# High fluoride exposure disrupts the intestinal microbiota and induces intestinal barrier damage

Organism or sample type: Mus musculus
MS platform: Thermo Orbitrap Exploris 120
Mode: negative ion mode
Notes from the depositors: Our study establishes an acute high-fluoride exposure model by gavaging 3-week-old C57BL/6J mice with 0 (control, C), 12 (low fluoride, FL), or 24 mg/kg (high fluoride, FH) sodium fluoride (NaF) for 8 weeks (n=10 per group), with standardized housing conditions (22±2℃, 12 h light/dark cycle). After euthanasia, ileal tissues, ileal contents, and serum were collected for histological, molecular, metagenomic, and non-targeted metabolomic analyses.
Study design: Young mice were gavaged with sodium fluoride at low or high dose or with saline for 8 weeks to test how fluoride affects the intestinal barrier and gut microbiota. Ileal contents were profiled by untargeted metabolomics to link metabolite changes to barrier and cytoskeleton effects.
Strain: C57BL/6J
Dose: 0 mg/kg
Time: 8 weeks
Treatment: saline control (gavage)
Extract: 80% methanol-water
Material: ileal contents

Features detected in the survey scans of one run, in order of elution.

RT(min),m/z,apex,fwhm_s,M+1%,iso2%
0.53,473.158,7.5e5,1,-,-
0.53,280.999,6.6e5,1,-,-
0.53,249.049,6.3e5,1,-,-
0.53,299.022,5.7e5,1,-,-
0.53,390.120,4.7e5,1,-,-
0.53,393.128,4.0e5,1,-,-
0.54,536.225,1.3e6,1,-,-
0.54,222.037,9.3e5,1,-,-
0.54,287.084,9.2e5,1,-,-
0.54,268.042,8.3e5,1,-,-
0.54,145.098,7.1e5,3,-,-
0.54,387.184,6.6e5,1,-,-
0.54,368.142,6.5e5,1,-,-
0.54,226.965,3.1e6,2,13,14
0.54,327.065,2.6e6,1,22,-
0.54,395.052,1.7e6,1,-,-
0.54,336.028,8.5e5,1,20,-
0.54,355.071,8.3e5,1,-,-
0.54,212.020,5.5e5,1,-,-
0.54,359.015,4.7e5,1,-,-
0.54,404.016,4.5e5,2,-,-
0.55,294.953,2.2e6,2,15,14
0.55,463.040,1.4e6,1,25,-
0.55,350.155,1.2e6,2,13,-
0.55,331.113,1.1e6,2,-,-
0.55,531.028,1.0e6,1,-,-
0.55,418.142,9.7e5,3,-,-
0.55,102.957,6.2e5,3,-,-
0.55,517.147,6.1e5,1,-,-
0.55,409.178,5.8e5,1,-,-
0.55,399.100,5.7e5,1,-,-
0.55,369.197,5.2e5,3,-,-
0.55,472.003,5.1e5,1,-,-
0.55,423.058,4.6e5,1,-,-
0.55,281.072,3.1e6,3,10,-
0.55,362.940,2.2e6,2,20,13
0.55,545.153,9.6e5,2,-,-
0.55,486.130,9.4e5,3,-,-
0.55,585.134,9.0e5,1,-,-
0.55,721.109,8.3e5,2,-,-
0.55,594.098,7.9e5,1,-,-
0.55,477.166,7.3e5,1,-,-
0.55,526.111,7.2e5,2,-,-
0.55,653.121,7.1e5,1,-,-
0.55,662.086,7.0e5,2,-,-
0.55,599.015,5.9e5,1,-,-
0.55,666.998,5.7e5,3,-,-
0.55,467.088,5.2e5,1,-,-
0.55,458.124,4.9e5,1,-,-
0.55,306.918,4.8e5,2,-,-
0.55,437.184,3.9e5,2,-,-
0.55,326.903,3.9e5,2,-,-
0.56,430.927,8.4e5,2,-,-
0.56,681.127,8.2e5,2,-,-
0.56,554.117,8.1e5,3,-,-
0.56,613.140,7.6e5,2,-,-
0.56,789.096,7.5e5,2,-,-
0.56,857.084,6.8e5,1,-,-
0.56,730.072,6.4e5,2,-,-
0.56,817.101,6.2e5,2,-,-
0.56,498.915,5.8e5,2,-,-
0.56,622.104,5.6e5,3,-,-
0.56,737.083,5.0e5,1,-,-
0.56,566.902,4.6e5,1,-,-
0.56,746.046,4.4e5,2,-,-
0.56,394.889,4.0e5,2,-,-
0.56,688.996,3.7e6,2,19,-
0.56,493.998,3.2e6,3,14,-
0.56,756.983,2.3e6,2,18,-
0.56,312.018,1.3e6,3,-,-
0.56,824.970,1.3e6,2,-,-
0.56,244.031,1.0e6,3,-,-
0.56,749.115,7.0e5,2,-,-
0.56,925.071,6.1e5,1,-,-
0.56,873.057,5.3e5,2,-,-
0.56,941.044,5.1e5,1,-,-
0.56,960.946,5.0e5,2,-,-
0.56,805.069,4.5e5,2,-,-
0.56,814.034,4.4e5,2,-,-
0.57,636.983,3.1e6,2,16,-
0.57,704.970,2.8e6,2,18,14
0.57,772.957,2.6e6,2,18,13
0.57,568.996,2.5e6,2,15,-
0.57,561.986,2.4e6,3,20,-
0.57,840.945,2.2e6,2,27,-
0.57,629.973,2.0e6,2,15,-
0.57,433.021,1.7e6,3,-,-
0.57,908.932,1.4e6,2,-,-
0.57,380.005,1.1e6,3,-,-
0.57,365.033,8.9e5,3,-,-
0.57,892.957,8.8e5,2,-,-
0.57,378.069,7.4e5,3,-,-
0.57,778.975,5.9e5,2,-,-
0.57,714.921,5.4e5,2,-,-
0.57,798.060,5.1e5,2,-,-
0.57,697.102,4.9e5,2,-,-
0.57,378.914,4.8e5,2,-,-
0.57,730.895,4.5e5,2,-,-
0.57,765.088,4.0e5,2,-,-
0.57,690.091,4.0e5,2,-,-
0.57,882.021,3.8e5,2,-,-
0.57,808.832,3.5e6,2,14,12
0.57,581.028,3.4e6,3,15,-
0.57,724.871,3.2e6,2,12,-
0.57,501.008,2.2e6,2,14,12
0.57,706.851,1.6e6,1,-,-
0.57,717.002,1.5e6,2,19,-
0.57,792.858,1.5e6,2,-,-
0.57,697.961,1.4e6,2,19,-
0.57,788.931,1.4e6,2,-,-
0.57,856.918,1.3e6,2,29,-
0.57,924.905,1.2e6,2,-,-
0.57,652.957,1.1e6,2,-,-
0.57,976.918,1.0e6,2,-,-
0.57,584.969,9.9e5,2,-,-
0.57,664.871,9.6e5,2,-,-
0.57,698.864,8.8e5,1,-,-
0.57,816.819,8.7e5,1,-,-
0.57,784.990,8.7e5,2,-,-
0.57,765.946,8.4e5,2,-,-
0.57,860.845,8.3e5,1,-,-
0.57,824.887,8.1e5,2,-,-
0.57,756.902,7.5e5,1,-,-
0.57,852.978,7.2e5,2,-,-
0.57,797.894,6.9e5,2,-,-
0.57,748.915,6.2e5,1,-,-
0.57,833.933,6.0e5,2,-,-
0.57,722.907,5.9e5,1,-,-
0.57,774.838,5.8e5,1,-,-
0.57,850.897,5.7e5,1,-,-
0.57,892.875,5.7e5,2,-,-
0.57,762.918,5.1e5,1,-,-
0.57,794.951,5.0e5,2,-,-
0.57,812.885,4.9e5,1,-,-
0.57,833.077,4.9e5,2,-,-
0.57,846.966,4.9e5,2,-,-
0.57,832.874,4.6e5,1,-,-
0.57,858.879,4.5e5,1,-,-
0.57,766.851,4.3e5,1,-,-
0.57,814.938,3.8e5,2,-,-
0.58,756.819,3.7e6,2,21,19
0.58,529.014,2.9e6,2,-,-
0.58,597.002,2.9e6,2,-,-
0.58,824.806,2.8e6,2,14,18
0.58,649.015,2.5e6,2,15,-
0.58,732.976,2.2e6,2,19,-
0.58,509.972,2.0e6,2,-,-
0.58,645.947,2.0e6,2,21,-
0.58,577.960,1.9e6,2,-,-
0.58,892.793,1.7e6,2,-,-
0.58,713.934,1.7e6,2,-,-
0.58,876.819,1.6e6,2,-,-
0.58,720.944,1.3e6,2,-,-
0.58,800.963,1.3e6,2,31,-
0.58,781.920,1.0e6,2,-,-
0.58,960.781,1.0e6,1,-,-
0.58,748.832,9.8e5,1,-,-
0.58,908.767,9.1e5,1,-,-
0.58,782.826,8.7e5,1,-,-
0.58,804.900,8.7e5,1,-,-
0.58,714.838,8.6e5,1,-,-
0.58,868.951,8.4e5,2,-,-
0.58,944.806,8.2e5,2,-,-
0.58,638.864,8.1e5,1,-,-
0.58,849.907,7.8e5,2,-,-
0.58,992.895,7.8e5,1,-,-
0.58,395.979,7.7e5,2,-,-
0.58,798.882,7.5e5,1,-,-
0.58,790.894,7.3e5,1,-,-
0.58,646.852,7.0e5,1,-,-
0.58,936.939,6.8e5,2,-,-
0.58,732.858,5.9e5,1,-,-
0.58,447.993,5.9e5,3,-,-
0.58,940.880,5.8e5,1,-,-
0.58,764.887,5.7e5,1,-,-
0.58,516.982,5.4e5,2,-,-
0.58,350.893,5.3e5,2,-,-
0.58,866.869,5.3e5,1,78,-
0.58,862.937,5.2e5,1,-,-
0.58,727.389,5.2e5,1,-,-
0.58,842.825,5.1e5,1,-,-
0.58,934.857,4.7e5,1,-,-
0.58,840.863,4.7e5,1,-,-
0.58,463.967,4.6e5,2,-,-
0.58,884.806,4.6e5,1,-,-
0.58,865.884,4.5e5,2,-,-
0.58,858.799,4.5e5,1,-,-
0.58,531.954,4.4e5,2,-,-
0.58,786.960,4.4e5,2,-,-
0.58,820.954,4.3e5,1,-,-
0.58,790.812,4.2e5,1,-,-
0.58,806.868,4.0e5,1,-,-
0.58,630.877,3.9e5,2,-,-
0.58,920.966,3.8e5,1,-,-
0.58,573.159,3.8e5,3,-,-
0.58,348.895,3.6e6,2,-,-
0.58,461.027,3.2e6,2,-,-
0.58,393.039,2.7e6,3,-,-
0.58,664.989,2.5e6,2,18,-
0.58,772.793,2.0e6,1,-,-
0.58,441.985,1.8e6,3,-,-
0.58,704.806,1.8e6,1,-,-
0.58,568.831,1.8e6,1,-,-
0.58,636.818,1.8e6,1,-,-
0.58,325.052,1.8e6,3,-,-
0.58,373.998,1.6e6,3,-,-
0.58,500.844,1.4e6,2,-,-
0.58,840.780,1.3e6,1,-,-
0.58,680.962,1.3e6,2,-,-
0.58,196.946,1.1e6,2,-,-
0.58,544.988,1.1e6,1,-,-
0.58,612.976,1.1e6,2,-,-
0.58,280.908,1.1e6,2,-,-
0.58,748.951,1.0e6,2,39,-
0.58,661.920,9.2e5,2,-,-
0.58,729.907,9.0e5,2,-,-
0.58,816.940,8.3e5,2,-,-
0.58,736.913,8.2e5,1,-,-
0.58,593.933,7.5e5,2,-,-
0.58,418.880,7.4e5,1,-,-
0.58,680.845,7.3e5,1,-,-
0.58,872.890,7.0e5,2,-,-
0.58,306.010,6.7e5,3,-,-
0.58,525.946,6.0e5,2,-,-
0.58,638.816,5.7e5,1,-,-
0.58,884.927,5.6e5,2,-,-
0.58,788.767,5.3e5,1,-,-
0.58,917.892,5.1e5,2,-,-
0.58,570.830,4.6e5,1,-,-
0.58,720.779,3.9e5,1,-,-
0.58,457.959,3.9e5,2,-,-
0.59,663.908,1.5e6,1,-,-
0.59,257.065,1.4e6,2,-,-
0.59,731.896,1.1e6,1,-,-
0.59,477.001,8.6e5,1,-,-
0.59,432.856,8.2e5,1,-,-
0.59,238.023,7.2e5,3,-,-
0.59,815.857,6.6e5,1,-,-
0.59,327.992,6.2e5,2,-,-
0.59,409.013,4.1e5,1,-,-
0.59,335.008,3.5e6,1,-,-
0.59,443.971,3.2e6,1,-,-
0.59,402.995,3.0e6,1,-,-
0.59,391.958,2.8e6,1,-,-
0.59,527.933,2.5e6,1,-,-
0.59,459.945,2.5e6,1,-,-
0.59,323.971,2.4e6,1,-,-
0.59,418.969,2.1e6,1,-,-
0.59,470.983,1.7e6,1,-,-
0.59,486.957,1.6e6,1,-,-
0.59,350.981,1.5e6,1,-,-
0.59,538.971,1.1e6,1,-,-
0.59,407.932,7.9e5,1,-,-
0.59,436.103,7.6e5,1,-,-
0.59,530.019,7.4e5,1,-,-
0.59,598.005,5.5e5,2,-,-
0.59,722.944,4.4e5,2,-,-
0.60,267.021,3.5e6,1,-,-
0.60,289.986,3.0e6,1,-,-
0.60,417.011,2.5e6,1,-,-
0.60,364.997,1.8e6,1,-,-
0.60,300.129,1.6e6,2,-,-
0.60,394.044,1.6e6,1,-,-
0.60,327.969,1.6e6,1,-,-
0.60,432.985,1.6e6,1,-,-
0.60,357.974,1.3e6,1,-,-
0.60,367.034,1.3e6,1,-,-
0.60,462.032,1.2e6,1,-,-
0.60,187.996,1.2e6,1,-,-
0.60,368.115,1.2e6,1,-,-
0.60,305.960,1.1e6,1,-,-
0.60,327.139,9.7e5,1,-,-
0.60,435.021,8.8e5,1,-,-
0.60,229.023,8.0e5,1,-,-
0.60,215.007,8.0e5,1,-,-
0.60,282.994,6.0e5,1,-,-
0.60,349.073,5.1e5,1,-,-
0.60,281.086,3.8e6,1,-,-
0.60,340.073,2.2e6,1,-,-
0.60,285.081,2.0e6,1,-,-
0.60,194.103,2.0e6,1,-,-
0.60,308.097,1.6e6,1,-,-
0.60,326.057,1.6e6,1,-,-
0.60,308.047,1.5e6,1,-,-
0.60,259.982,1.5e6,1,-,-
0.60,367.084,1.5e6,1,-,-
0.60,237.973,1.4e6,1,-,-
0.60,322.113,1.4e6,1,-,-
0.60,319.018,1.3e6,1,-,-
0.60,346.029,1.3e6,1,-,-
0.60,435.071,1.1e6,1,-,-
0.60,254.025,1.1e6,1,-,-
0.60,390.050,1.0e6,1,-,-
0.60,299.047,9.8e5,1,-,-
0.60,297.010,9.5e5,1,-,-
0.60,331.012,8.7e5,1,-,-
0.60,320.100,7.9e5,1,-,-
0.60,492.022,7.6e5,1,-,-
0.60,376.034,7.4e5,1,-,-
0.60,383.009,6.4e5,1,-,-
0.60,214.033,3.5e6,1,-,-
0.60,286.101,3.2e6,1,-,-
0.60,322.062,2.8e6,1,-,-
0.60,236.015,2.3e6,1,-,-
0.60,301.008,2.1e6,1,-,-
0.60,313.112,1.9e6,1,-,-
0.60,336.078,1.5e6,1,-,-
0.60,360.045,1.4e6,1,-,-
0.60,295.052,1.4e6,1,-,-
0.60,345.028,1.2e6,1,-,-
0.60,325.124,1.2e6,1,-,-
0.60,447.077,1.2e6,1,-,-
0.60,309.031,1.1e6,1,-,-
0.60,113.035,1.1e6,2,-,-
0.60,328.123,7.8e5,2,-,-
0.60,338.037,7.7e5,1,-,-
0.60,469.059,7.7e5,1,-,-
0.60,338.991,7.3e5,1,-,-
0.60,267.006,7.0e5,1,-,-
0.60,311.109,6.6e5,1,-,-
0.60,425.038,6.4e5,1,-,-
0.60,294.016,6.4e5,1,-,-
0.60,168.028,5.2e5,1,-,-
0.60,251.989,5.1e5,1,-,-
0.60,302.146,5.0e5,3,-,-
0.60,127.051,4.9e5,1,-,-
0.61,314.096,3.4e6,1,-,-
0.61,74.025,2.9e6,1,-,-
0.61,287.085,2.2e6,1,-,-
0.61,323.047,2.1e6,2,-,-
0.61,448.061,1.8e6,2,-,-
0.61,360.143,1.6e6,2,-,-
0.61,382.182,1.3e6,1,-,-
0.61,484.059,1.3e6,1,-,-
0.61,470.043,1.1e6,1,-,-
0.61,434.045,1.0e6,1,-,-
0.61,439.054,9.7e5,1,-,-
0.61,462.020,9.6e5,1,-,-
0.61,181.071,9.0e5,3,-,-
0.61,368.167,8.3e5,1,-,-
0.61,359.044,7.8e5,1,-,-
0.61,461.092,7.6e5,1,-,-
0.61,323.096,6.8e5,1,-,-
0.61,330.998,6.7e5,2,-,-
0.61,564.996,6.7e5,1,-,-
0.61,303.023,6.6e5,2,-,-
0.61,441.996,6.0e5,1,-,-
0.61,114.019,5.9e5,3,-,-
0.61,339.020,5.6e5,1,-,-
0.61,470.099,5.4e5,2,-,-
0.61,448.005,5.2e5,1,-,-
0.61,431.155,4.4e5,1,-,-
0.61,417.999,3.4e6,2,-,-
0.61,440.038,3.3e6,1,-,-
0.61,126.003,2.9e6,3,-,-
0.61,426.022,2.3e6,2,-,-
0.61,337.062,2.2e6,2,-,-
0.61,309.016,2.0e6,2,-,-
0.61,374.159,1.7e6,2,19,-
0.61,462.077,1.6e6,1,-,-
0.61,295.000,1.6e6,2,-,-
0.61,317.039,1.2e6,1,-,-
0.61,336.985,8.9e5,1,-,-
0.61,396.198,8.6e5,1,-,-
0.61,270.076,8.6e5,2,-,-
0.61,456.011,8.3e5,1,-,-
0.61,433.973,8.3e5,2,-,-
0.61,189.004,8.0e5,2,-,-
0.61,331.054,8.0e5,2,-,-
0.61,211.970,6.8e5,1,-,-
0.61,573.019,6.0e5,1,-,-
0.61,353.035,5.3e5,1,-,-
0.61,570.129,4.9e5,1,-,-
0.61,580.970,4.9e5,1,-,-
0.61,445.115,4.6e5,2,-,-
0.61,646.113,4.5e5,1,-,-
0.61,464.034,3.9e5,1,-,-
0.61,304.070,3.9e5,3,-,-
0.62,189.988,3.4e6,4,-,-
0.62,286.977,3.0e6,2,-,-
0.62,499.050,2.0e6,2,-,-
0.62,521.032,1.8e6,1,-,-
0.62,396.018,1.6e6,2,-,-
0.62,423.133,1.5e6,3,-,-
0.62,225.986,1.5e6,2,-,-
0.62,102.056,1.4e6,2,-,-
0.62,203.020,1.4e6,2,-,-
0.62,543.014,1.3e6,1,-,-
0.62,351.000,1.1e6,1,-,-
0.62,115.003,9.8e5,2,-,-
0.62,475.958,7.4e5,1,-,-
0.62,350.016,6.9e5,1,-,-
0.62,176.009,6.5e5,1,-,-
0.62,265.067,6.3e5,2,-,-
0.62,330.959,6.1e5,2,-,-
0.62,283.104,5.8e5,4,-,-
0.62,174.088,5.5e5,2,-,-
0.62,419.996,5.2e5,2,-,-
0.62,205.017,5.0e5,2,-,-
0.62,624.132,4.8e5,1,-,-
